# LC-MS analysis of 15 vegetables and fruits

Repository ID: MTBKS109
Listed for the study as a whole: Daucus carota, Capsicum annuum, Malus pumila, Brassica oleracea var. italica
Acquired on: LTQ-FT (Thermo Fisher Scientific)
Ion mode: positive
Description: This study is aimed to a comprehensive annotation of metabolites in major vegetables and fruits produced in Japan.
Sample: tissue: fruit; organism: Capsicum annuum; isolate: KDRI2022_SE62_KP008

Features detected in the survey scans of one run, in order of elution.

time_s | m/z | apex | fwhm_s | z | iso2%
1762 | 750.203 | 1.0e5 | 25 | - | -
1762 | 959.668 | 5.5e4 | 32 | - | -
1762 | 849.551 | 5.1e4 | 18 | - | -
1762 | 789.211 | 3.4e4 | 37 | - | -
1767 | 355.078 | 8.1e4 | 19 | - | -
1773 | 485.897 | 5.2e4 | 21 | 3 | -
1778 | 364.674 | 5.3e4 | 21 | - | -
1778 | 364.925 | 4.5e4 | 21 | - | -
1784 | 286.176 | 2.8e4 | 39 | - | -
1791 | 302.105 | 3.3e4 | 28 | - | -
1791 | 545.260 | 2.4e4 | 34 | - | -
1796 | 684.344 | 8.8e4 | 42 | 1 | -
1801 | 531.317 | 1.4e5 | 21 | 1 | -
1801 | 266.162 | 3.5e4 | 34 | - | -
1806 | 499.261 | 5.2e4 | 17 | 2 | -
1811 | 544.260 | 9.5e4 | 34 | - | -
1815 | 788.377 | 3.6e4 | 16 | 2 | -
1815 | 412.199 | 3.0e4 | 23 | - | -
1819 | 501.270 | 5.0e4 | 15 | - | -
1819 | 552.302 | 3.2e4 | 42 | 1 | -
1823 | 481.203 | 6.8e4 | 22 | - | -
1823 | 470.249 | 4.2e4 | 22 | - | -
1823 | 804.312 | 1.8e4 | 26 | - | -
1827 | 220.118 | 1.6e5 | 31 | 1 | -
1830 | 203.139 | 6.1e4 | 19 | - | -
1830 | 746.232 | 4.0e4 | 19 | 1 | -
1830 | 711.197 | 3.1e4 | 33 | 1 | -
1833 | 283.165 | 3.2e4 | 15 | - | -
1838 | 499.287 | 5.5e4 | 22 | - | -
1838 | 302.105 | 3.6e4 | 18 | - | -
1838 | 749.418 | 3.6e4 | 19 | - | -
1845 | 501.270 | 1.6e5 | 16 | 1 | -
1845 | 163.039 | 1.9e4 | 16 | - | -
1845 | 649.922 | 1.8e4 | 38 | - | -
1849 | 481.204 | 1.0e5 | 17 | 1 | -
1849 | 332.115 | 2.2e4 | 17 | - | -
1863 | 332.217 | 1.8e4 | 19 | - | -
1868 | 428.250 | 2.7e4 | 19 | - | -
1872 | 613.318 | 3.3e4 | 25 | - | -
1878 | 342.212 | 7.7e4 | 21 | - | -
